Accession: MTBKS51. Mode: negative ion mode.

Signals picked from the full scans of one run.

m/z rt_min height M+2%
157.863 10.20 1.0e1 -
162.982 10.20 8.1e0 -
163.871 10.21 9.8e0 -
134.870 10.21 9.0e0 -
127.870 10.22 3.8e1 -
174.832 10.22 2.3e1 -
136.875 10.22 1.7e1 -
159.866 10.23 1.6e1 -
129.866 10.24 6.7e0 -
123.900 10.24 6.1e0 -
126.880 10.24 4.1e0 -
146.939 10.25 8.8e0 -
118.993 10.25 7.1e0 -
178.864 10.26 7.1e0 -
101.938 10.27 7.1e0 -
170.832 10.27 5.0e1 -
429.802 10.27 4.1e0 -
141.869 10.29 1.9e1 -
143.869 10.29 1.3e1 -
405.265 10.30 7.4e0 -
168.837 10.32 3.8e1 -
127.872 10.32 3.1e1 -
207.834 10.32 7.9e0 -
164.839 10.33 1.7e1 -
165.842 10.33 4.1e0 -
172.829 10.33 4.6e1 -
164.836 10.35 2.2e1 -
324.765 10.36 9.1e0 -
216.862 10.36 5.7e0 -
137.006 10.37 3.2e1 -
135.895 10.37 6.1e0 -
125.874 10.38 4.8e1 -
219.856 10.38 6.1e0 -
112.989 10.38 6.1e0 -
188.851 10.40 9.1e0 -
153.872 10.41 5.3e0 -
298.733 10.43 3.0e0 -
183.011 10.44 1.1e1 -
316.718 10.44 7.1e0 -
158.852 10.44 5.3e0 -
